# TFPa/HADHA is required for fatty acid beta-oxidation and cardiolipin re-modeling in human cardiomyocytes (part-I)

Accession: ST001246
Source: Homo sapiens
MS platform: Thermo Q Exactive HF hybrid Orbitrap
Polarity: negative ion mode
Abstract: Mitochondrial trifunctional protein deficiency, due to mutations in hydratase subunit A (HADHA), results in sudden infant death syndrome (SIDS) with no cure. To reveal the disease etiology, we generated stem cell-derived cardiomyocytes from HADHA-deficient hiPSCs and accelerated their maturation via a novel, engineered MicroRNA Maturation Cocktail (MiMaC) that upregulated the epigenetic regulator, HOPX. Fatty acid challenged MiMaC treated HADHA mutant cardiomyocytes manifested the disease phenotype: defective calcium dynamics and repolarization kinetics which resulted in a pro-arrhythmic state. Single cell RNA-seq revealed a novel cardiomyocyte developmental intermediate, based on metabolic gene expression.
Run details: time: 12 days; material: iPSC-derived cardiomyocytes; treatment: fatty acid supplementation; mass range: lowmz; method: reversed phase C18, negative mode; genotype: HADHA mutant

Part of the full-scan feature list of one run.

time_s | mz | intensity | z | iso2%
512 | 339.233 | 1.6e5 | - | -
513 | 405.304 | 1.7e5 | - | -
513 | 215.899 | 1.5e5 | - | -
514 | 492.362 | 1.0e6 | - | -
514 | 450.315 | 5.1e5 | - | -
514 | 805.625 | 2.9e5 | - | -
514 | 763.578 | 1.7e5 | - | -
515 | 403.307 | 1.6e5 | - | -
515 | 136.891 | 2.1e5 | - | -
515 | 687.572 | 1.7e5 | - | -
515 | 311.296 | 1.3e5 | - | -
516 | 212.131 | 8.3e5 | - | -
516 | 212.926 | 2.0e5 | - | -
517 | 211.228 | 2.1e5 | - | -
517 | 212.090 | 3.9e5 | - | -
517 | 212.056 | 2.3e5 | - | -
517 | 220.960 | 1.5e5 | - | -
518 | 114.935 | 2.3e5 | - | -
518 | 263.950 | 1.4e5 | - | -
518 | 115.919 | 8.3e5 | - | -
518 | 313.079 | 1.5e5 | - | -
518 | 245.068 | 1.5e5 | - | -
519 | 212.093 | 2.7e5 | - | -
519 | 215.896 | 1.5e5 | - | -
519 | 208.354 | 1.3e5 | - | -
519 | 212.135 | 4.9e5 | 1 | -
520 | 116.920 | 1.5e5 | - | -
520 | 112.984 | 7.5e5 | - | -
520 | 116.971 | 2.0e5 | - | -
520 | 102.931 | 1.6e5 | - | -
520 | 239.059 | 1.6e5 | - | -
521 | 146.965 | 1.0e6 | - | -
521 | 101.932 | 5.5e5 | - | -
521 | 681.660 | 2.4e5 | - | -
521 | 276.992 | 1.9e5 | - | -
521 | 291.007 | 1.6e5 | - | -
521 | 395.266 | 1.5e5 | - | -
521 | 370.244 | 1.5e5 | - | -
521 | 116.927 | 6.6e5 | - | -
521 | 284.991 | 1.8e5 | - | -
